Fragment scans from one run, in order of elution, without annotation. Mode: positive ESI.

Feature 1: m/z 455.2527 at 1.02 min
moz = np.array([59.0624, 69.0470, 88.1132, 119.0904, 133.0912, 135.0810, 143.1203, 143.1591, 263.1206, 395.1649, 411.1670, 414.2692, 419.3293, 437.3209, 438.1709, 438.2300, 453.7407, 455.2565])
abundance = np.array([385, 10, 26, 14, 21, 8, 29, 8, 20, 30, 10, 14, 10, 12, 14, 14, 14, 1000])

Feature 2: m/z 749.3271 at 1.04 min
moz = np.array([335.1270, 437.1941, 749.3271])
abundance = np.array([146, 1000, 190])

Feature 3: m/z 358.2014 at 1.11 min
moz = np.array([59.0619, 59.0680, 60.0839, 88.1102, 109.1119, 119.0859, 133.0658, 145.1012, 149.0206, 158.1069, 173.1349, 182.0711, 191.1381, 193.1226, 228.0880, 229.0498, 233.0327, 255.1275, 256.9640, 285.1260, 309.2055, 309.2517, 313.1392, 323.2133, 323.2906, 341.0937, 341.1819, 341.2140, 341.2722, 341.3048, 358.2022])
abundance = np.array([30, 20, 21, 44, 24, 74, 48, 30, 38, 31, 179, 30, 36, 24, 45, 24, 31, 30, 239, 30, 44, 22, 48, 27, 59, 1000, 51, 28, 55, 28, 202])

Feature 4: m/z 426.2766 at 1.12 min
moz = np.array([85.0270, 88.1127, 100.1100, 100.1171, 102.1301, 119.0792, 133.0632, 134.0695, 147.1145, 159.1112, 173.1261, 188.1168, 236.2013, 240.1525, 241.1531, 265.1421, 275.1240, 291.1514, 292.1565, 292.1700, 339.2616, 373.2947, 409.1896, 409.2769, 409.3081, 409.3296, 426.2759])
abundance = np.array([13, 455, 43, 11, 37, 29, 100, 39, 13, 33, 9, 26, 11, 22, 11, 17, 57, 12, 12, 24, 19, 48, 14, 43, 21, 14, 1000])

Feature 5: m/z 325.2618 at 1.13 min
moz = np.array([57.0778, 59.0648, 81.0713, 84.0840, 85.0424, 88.1132, 100.1144, 121.0993, 127.0840, 138.1325, 149.0244, 149.0959, 163.1453, 180.1723, 180.1821, 196.1452, 206.0893, 208.1699, 223.0725, 223.1059, 224.1243, 225.1209, 226.1782, 241.1246, 242.1185, 265.1474, 265.1742, 266.1942, 280.1606, 283.1715, 284.1722, 289.2542, 307.2691, 308.2519, 308.2714, 325.2633])
abundance = np.array([189, 241, 75, 76, 102, 833, 250, 61, 78, 65, 169, 135, 319, 186, 168, 116, 199, 957, 166, 145, 187, 42, 250, 172, 173, 865, 135, 317, 550, 140, 47, 94, 146, 431, 195, 1000])

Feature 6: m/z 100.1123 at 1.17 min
moz = np.array([53.0409, 54.8918, 55.0572, 58.0702, 83.0878, 100.1145])
abundance = np.array([53, 33, 941, 27, 820, 1000])

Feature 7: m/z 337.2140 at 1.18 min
moz = np.array([59.0634, 59.0864, 84.0877, 117.0693, 119.0841, 133.0644, 143.0775, 151.0641, 157.0498, 157.1003, 159.1183, 166.0927, 175.1093, 187.1141, 208.1495, 214.9535, 216.9425, 216.9639, 235.1153, 238.1516, 250.1608, 254.1432, 254.1618, 254.1809, 277.1104, 278.1287, 279.0855, 279.2007, 295.1580, 319.2011, 319.2612])
abundance = np.array([1000, 20, 24, 28, 67, 186, 21, 32, 33, 55, 175, 34, 23, 203, 38, 51, 124, 116, 54, 40, 55, 42, 42, 28, 87, 58, 211, 58, 60, 70, 47])

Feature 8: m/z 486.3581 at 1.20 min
moz = np.array([81.0705, 88.1124, 89.1162, 100.1066, 100.1156, 105.0735, 119.0840, 133.0654, 145.0995, 149.0939, 159.1136, 169.0919, 173.1250, 173.1335, 245.2421, 299.1669, 305.1877, 317.2456, 337.1538, 387.1800, 391.3604, 398.2014, 399.2509, 405.3772, 415.3566, 431.3561, 433.3282, 433.3678, 441.2339, 451.3534, 451.3775, 469.2383, 469.2577, 469.3765, 469.3941, 486.3570])
abundance = np.array([14, 416, 35, 21, 12, 22, 45, 65, 11, 15, 11, 20, 12, 20, 19, 21, 26, 37, 44, 18, 42, 18, 27, 64, 135, 25, 13, 114, 60, 13, 99, 20, 97, 88, 20, 1000])

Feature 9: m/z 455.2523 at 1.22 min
moz = np.array([59.0639, 69.0435, 88.1155, 100.1139, 119.0857, 133.0805, 187.0933, 240.1549, 263.1259, 279.1219, 283.1729, 284.1797, 335.1487, 391.3544, 395.1512, 397.1939, 414.2731, 419.3454, 420.3169, 437.3234, 438.3475, 455.2524])
abundance = np.array([413, 15, 9, 17, 140, 11, 11, 15, 9, 10, 23, 21, 11, 23, 19, 15, 16, 54, 28, 12, 20, 1000])

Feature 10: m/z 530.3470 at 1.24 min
moz = np.array([59.0630, 88.0807, 88.1134, 100.1134, 116.1071, 157.0452, 203.1830, 231.1036, 245.2214, 249.1032, 263.2399, 281.2487, 299.2511, 309.1752, 317.2631, 327.2031, 389.2707, 415.2148, 471.2567, 477.3844, 479.1895, 481.2773, 513.4170, 530.3441])
abundance = np.array([12, 16, 326, 17, 16, 9, 7, 10, 15, 7, 14, 82, 13, 13, 66, 8, 106, 63, 7, 16, 7, 7, 49, 1000])

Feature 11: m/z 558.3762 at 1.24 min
moz = np.array([88.1132, 102.1277, 104.1096, 144.1186, 162.9517, 319.1981, 499.2232, 502.2579, 523.4204, 558.3784])
abundance = np.array([207, 22, 121, 21, 24, 71, 754, 76, 90, 1000])

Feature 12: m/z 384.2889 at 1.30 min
moz = np.array([59.0638, 88.0811, 88.1134, 95.0920, 100.1128, 102.1310, 133.0662, 173.1330, 193.0840, 249.1241, 250.1015, 250.1190, 255.1230, 288.9380, 297.2220, 297.2374, 325.1757, 325.2851, 326.2315, 326.2939, 331.2643, 349.2755, 349.3219, 367.1923, 367.2573, 367.3430, 384.2924])
abundance = np.array([26, 27, 1000, 23, 39, 22, 57, 56, 32, 37, 25, 28, 67, 26, 20, 37, 21, 21, 28, 45, 32, 47, 91, 30, 45, 22, 625])

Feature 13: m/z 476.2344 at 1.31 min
moz = np.array([59.0607, 88.1139, 119.0870, 133.0920, 211.0560, 255.0648, 279.1099, 308.1090, 375.1209, 393.2341, 419.0861, 420.2356, 431.1727, 435.1174, 459.1954, 459.2656, 476.2299])
abundance = np.array([34, 37, 23, 22, 20, 22, 31, 25, 36, 60, 501, 38, 1000, 962, 20, 111, 441])

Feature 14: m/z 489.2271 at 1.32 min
moz = np.array([59.0634, 74.1041, 105.0693, 119.0872, 120.0846, 120.0946, 133.0662, 133.0871, 135.0821, 136.0851, 147.0622, 231.1027, 249.1190, 250.1174, 282.1395, 292.1763, 310.1796, 375.1135, 392.3517, 415.1962, 415.2132, 416.2160, 418.3773, 426.2330, 431.1648, 431.1860, 472.2735, 472.3295, 489.2279])
abundance = np.array([264, 9, 8, 53, 8, 7, 24, 8, 24, 6, 6, 6, 8, 21, 22, 16, 16, 10, 37, 5, 8, 83, 14, 17, 26, 21, 110, 12, 1000])

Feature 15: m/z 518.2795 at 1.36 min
moz = np.array([86.0987, 88.1128, 146.9819, 257.2452, 313.2724, 415.2130, 459.2493, 477.1263, 516.6647])
abundance = np.array([22, 369, 256, 26, 389, 29, 1000, 33, 23])

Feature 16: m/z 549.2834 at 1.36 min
moz = np.array([184.0733, 185.0761, 429.1309, 429.1566, 437.1927, 476.1275, 489.1256, 506.2343, 532.1830, 547.5758, 549.2831])
abundance = np.array([125, 33, 11, 13, 387, 25, 12, 11, 12, 8, 1000])

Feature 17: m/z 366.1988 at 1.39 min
moz = np.array([84.0788, 88.1128, 89.0612, 102.1259, 133.0854, 149.0141, 151.0966, 180.0827, 181.0632, 195.1210, 198.1279, 199.0726, 201.0430, 219.1793, 222.1250, 223.1114, 240.1296, 264.1627, 267.1648, 279.0937, 282.1810, 282.1961, 283.1441, 283.1726, 283.2127, 331.2527, 348.2818, 348.3106, 349.1804, 349.2345, 349.2968, 366.1967])
abundance = np.array([21, 692, 115, 23, 133, 28, 38, 52, 21, 502, 44, 22, 159, 46, 46, 98, 36, 25, 63, 1000, 85, 39, 26, 91, 59, 155, 87, 43, 43, 72, 780, 592])

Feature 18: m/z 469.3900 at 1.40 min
moz = np.array([59.0619, 83.0844, 97.0627, 100.1098, 101.1214, 109.1025, 119.0818, 151.1139, 161.1357, 175.1529, 191.1868, 281.2438, 284.1796, 289.2343, 291.2316, 309.2602, 317.2789, 327.2513, 331.3317, 349.1682, 349.3340, 349.3569, 365.1152, 367.1751, 367.3599, 370.2105, 387.3650, 397.3486, 405.3725, 409.1097, 409.2212, 415.3556, 433.3660, 451.3746, 452.3726, 469.3890])
abundance = np.array([28, 24, 22, 44, 30, 21, 24, 21, 25, 21, 24, 25, 25, 27, 137, 22, 22, 18, 27, 537, 35, 19, 24, 19, 78, 36, 44, 117, 30, 45, 65, 481, 525, 135, 21, 1000])

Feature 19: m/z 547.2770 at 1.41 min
moz = np.array([59.0632, 104.1073, 105.1109, 119.0844, 133.0858, 166.0624, 184.0729, 185.0773, 291.2341, 292.2377, 364.2897, 383.1405, 403.2360, 404.2334, 529.3471, 530.3747, 547.2747])
abundance = np.array([71, 105, 37, 91, 49, 42, 1000, 278, 63, 63, 35, 136, 36, 52, 388, 548, 905])

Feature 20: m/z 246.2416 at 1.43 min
moz = np.array([55.0559, 67.0554, 71.0491, 81.0656, 81.0757, 88.1127, 98.0999, 101.0610, 111.0460, 123.0838, 129.0537, 129.0619, 141.0918, 147.1198, 157.1313, 187.0971, 211.1348, 229.1448, 229.2122, 246.2426])
abundance = np.array([42, 39, 68, 29, 29, 90, 63, 137, 101, 89, 118, 55, 19, 58, 110, 197, 361, 875, 291, 1000])

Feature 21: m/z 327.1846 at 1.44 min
moz = np.array([77.0396, 88.1148, 98.9840, 119.0840, 152.0578, 153.0704, 174.9914, 215.0272, 226.0795, 233.0309, 250.9989, 267.1642, 268.1205, 285.1783, 291.2303, 309.2770, 310.1785, 310.2084, 327.1871])
abundance = np.array([24, 39, 243, 34, 51, 25, 120, 53, 23, 46, 156, 1000, 33, 25, 23, 67, 26, 26, 235])

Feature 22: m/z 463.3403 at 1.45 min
moz = np.array([84.0859, 183.0996, 229.0099, 239.1641, 267.1835, 275.1951, 282.1360, 283.1461, 300.2625, 303.2320, 341.0254, 342.0127, 342.2085, 359.1037, 362.2156, 362.2304, 370.7404, 379.1864, 403.1106, 403.1738, 403.2135, 427.3204, 431.2975, 445.3782, 446.1128, 454.8352, 463.3371])
abundance = np.array([9, 102, 30, 42, 33, 17, 33, 13, 43, 43, 37, 9, 9, 9, 9, 71, 38, 39, 40, 20, 20, 10, 31, 42, 32, 21, 1000])

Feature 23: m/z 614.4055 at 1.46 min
moz = np.array([88.1135, 113.0954, 273.1845, 326.1995, 429.2318, 502.3082, 511.2299, 518.3174, 527.2976, 537.3548, 554.2708, 554.4059, 555.1568, 561.4761, 579.4054, 596.2858, 597.2870, 597.4571, 614.4053])
abundance = np.array([115, 24, 8, 12, 12, 8, 9, 9, 7, 7, 12, 8, 14, 7, 5, 5, 9, 17, 1000])

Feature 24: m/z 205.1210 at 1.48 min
moz = np.array([58.0669, 84.0007, 84.9941, 87.0431, 118.0844, 122.9393, 129.0645, 134.1010, 149.0230, 153.0846, 159.1141, 163.0921, 169.9706, 175.1243, 187.9913, 205.1233])
abundance = np.array([302, 242, 791, 246, 718, 586, 450, 153, 484, 327, 1000, 675, 517, 787, 181, 189])

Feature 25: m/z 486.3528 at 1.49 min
moz = np.array([88.1130, 119.0879, 177.1301, 263.1245, 263.2408, 291.2315, 309.2307, 327.2564, 349.3530, 367.3591, 391.3323, 397.3433, 405.3685, 409.3699, 415.3580, 433.3681, 451.3675, 451.3790, 469.2425, 469.3901, 486.3569])
abundance = np.array([130, 20, 23, 24, 21, 104, 56, 31, 33, 106, 29, 56, 104, 26, 510, 462, 90, 73, 23, 1000, 344])

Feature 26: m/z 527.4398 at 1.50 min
moz = np.array([59.0640, 88.1127, 95.0860, 104.1082, 113.0962, 184.0707, 219.1724, 342.1864, 386.2703, 410.2230, 426.1449, 510.2491, 510.3159, 510.4006, 527.4468])
abundance = np.array([153, 20, 7, 30, 156, 64, 16, 27, 21, 44, 30, 8, 107, 33, 1000])

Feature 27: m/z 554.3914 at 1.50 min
moz = np.array([104.1078, 184.0736, 478.3292, 496.3404, 554.3929])
abundance = np.array([27, 144, 69, 1000, 156])

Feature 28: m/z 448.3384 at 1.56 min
moz = np.array([89.0601, 133.0878, 177.1094, 225.0464, 225.0763, 340.2109, 348.7233, 389.2633, 431.2096, 439.8262, 448.3369])
abundance = np.array([33, 49, 35, 120, 20, 156, 151, 87, 1000, 23, 419])

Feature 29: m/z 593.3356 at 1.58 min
moz = np.array([59.0610, 117.0979, 119.0832, 119.0941, 184.0693, 277.2181, 278.2176, 279.2280, 280.2321, 298.1141, 399.3286, 437.2149, 451.1700, 460.2283, 461.3735, 490.1500, 519.3138, 533.1594, 533.1713, 533.2471, 533.2666, 533.3101, 534.2661, 534.2982, 535.3002, 540.4474, 557.4359, 557.4558, 558.3893, 558.4385, 558.4575, 575.4499, 575.4684, 576.2784, 576.4605, 593.3418])
abundance = np.array([30, 26, 9, 21, 12, 29, 65, 73, 87, 10, 11, 18, 30, 18, 18, 59, 104, 88, 87, 29, 53, 33, 152, 44, 13, 20, 27, 11, 27, 29, 205, 46, 34, 7, 21, 1000])

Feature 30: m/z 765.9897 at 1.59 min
moz = np.array([104.1085, 459.2495, 518.3190, 519.3271, 765.9852])
abundance = np.array([23, 220, 1000, 54, 198])

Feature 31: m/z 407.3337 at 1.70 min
moz = np.array([59.0620, 84.0832, 88.1127, 89.0645, 133.0917, 149.0218, 155.0077, 224.0666, 239.1515, 324.2051, 324.2178, 325.1537, 325.1684, 347.2086, 390.1075, 390.3250, 407.3299])
abundance = np.array([168, 100, 103, 77, 63, 333, 136, 163, 691, 49, 98, 49, 148, 229, 162, 162, 1000])

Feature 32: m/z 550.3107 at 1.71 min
moz = np.array([59.0644, 119.0859, 129.0550, 133.0638, 135.0800, 175.0605, 184.0726, 229.0016, 235.1494, 237.1641, 279.1265, 297.1340, 309.1330, 399.2158, 413.1944, 433.1538, 435.1646, 435.1931, 437.1923, 438.2007, 491.2348, 533.2895])
abundance = np.array([36, 341, 33, 93, 34, 25, 255, 26, 62, 228, 92, 56, 139, 43, 95, 20, 74, 25, 78, 273, 55, 1000])

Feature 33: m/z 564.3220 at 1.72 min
moz = np.array([88.1127, 119.0865, 133.0650, 183.0427, 228.9998, 235.1476, 279.1216, 339.2523, 340.2513, 413.1951, 435.1726, 477.2182, 547.2217, 547.2704, 547.3366, 564.3195])
abundance = np.array([360, 16, 21, 11, 13, 16, 23, 48, 48, 52, 47, 50, 10, 73, 10, 1000])

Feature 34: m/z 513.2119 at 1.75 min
moz = np.array([250.9842, 327.2012, 328.2061, 393.1767, 457.1525, 496.3957, 513.2140])
abundance = np.array([115, 42, 47, 27, 1000, 75, 451])

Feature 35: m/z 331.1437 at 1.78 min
moz = np.array([91.0550, 92.0583, 98.9829, 149.0249, 150.0263, 174.9927, 176.9932, 205.0981, 206.0892, 208.1260, 219.1185, 220.1248, 223.1466, 235.1478, 252.9969, 281.1107, 313.1373, 314.1507])
abundance = np.array([42, 22, 39, 53, 30, 25, 34, 108, 23, 25, 43, 816, 53, 1000, 24, 33, 84, 69])

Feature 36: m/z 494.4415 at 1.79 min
moz = np.array([86.0984, 88.1127, 163.0137, 165.0224, 181.0258, 186.0430, 229.0023, 360.2018, 379.1063, 433.7486, 434.2718, 435.1680, 435.2733, 437.1805, 438.1719, 438.1998, 453.1669, 459.2655, 459.3411, 477.2024, 477.2206, 477.3019, 477.3778, 494.4344])
abundance = np.array([64, 404, 45, 177, 39, 32, 155, 33, 80, 31, 37, 169, 169, 37, 129, 37, 50, 94, 100, 82, 107, 115, 64, 1000])

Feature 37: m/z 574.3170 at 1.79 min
moz = np.array([100.1120, 113.0954, 119.0852, 133.0673, 171.0452, 184.0764, 253.1209, 271.1362, 401.2028, 403.1996, 415.2162, 419.2009, 421.2077, 423.2204, 434.2422, 454.1589, 457.1713, 458.1470, 492.3416, 513.1909, 514.2142, 532.3357, 539.2755, 544.3439, 557.2328, 557.2939, 572.6348, 574.3206])
abundance = np.array([36, 44, 283, 38, 25, 51, 21, 40, 33, 24, 80, 22, 323, 96, 34, 29, 49, 132, 80, 28, 86, 44, 84, 38, 45, 1000, 26, 799])

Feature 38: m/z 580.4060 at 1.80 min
moz = np.array([184.0728, 504.3469, 522.3554, 539.1367, 580.4045])
abundance = np.array([80, 44, 1000, 27, 165])

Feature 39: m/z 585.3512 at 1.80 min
moz = np.array([59.0629, 113.0956, 171.1495, 299.1298, 305.2188, 343.1884, 361.2333, 473.2624, 486.2716, 498.2816, 532.4414, 550.4479, 567.4867, 568.4656, 583.4786, 585.3535])
abundance = np.array([146, 47, 131, 7, 6, 26, 50, 44, 13, 7, 12, 19, 10, 9, 6, 1000])

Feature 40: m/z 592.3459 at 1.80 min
moz = np.array([102.1282, 146.9817, 178.1216, 183.0457, 277.2156, 279.1210, 279.2357, 294.2430, 295.2292, 297.2369, 312.2680, 326.2255, 435.1555, 435.1769, 436.1783, 437.1707, 441.2275, 461.3524, 473.2559, 492.2156, 492.2338, 492.2544, 493.2158, 493.2350, 512.4337, 532.3362, 534.3326, 534.3596, 539.4289, 547.2665, 557.4565, 574.4363, 575.3076, 575.4564, 575.4890, 592.3522])
abundance = np.array([220, 10, 11, 10, 23, 32, 70, 10, 10, 15, 8, 8, 9, 21, 92, 66, 12, 21, 55, 13, 10, 19, 10, 42, 19, 203, 10, 50, 10, 15, 174, 33, 24, 17, 17, 1000])

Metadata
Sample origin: Homo sapiens
Study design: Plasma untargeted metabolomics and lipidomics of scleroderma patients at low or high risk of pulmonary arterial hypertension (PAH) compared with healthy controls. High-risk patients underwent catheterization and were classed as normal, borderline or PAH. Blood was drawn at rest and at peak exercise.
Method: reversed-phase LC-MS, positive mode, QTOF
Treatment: rest
Material: plasma
Clinical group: healthy control
Data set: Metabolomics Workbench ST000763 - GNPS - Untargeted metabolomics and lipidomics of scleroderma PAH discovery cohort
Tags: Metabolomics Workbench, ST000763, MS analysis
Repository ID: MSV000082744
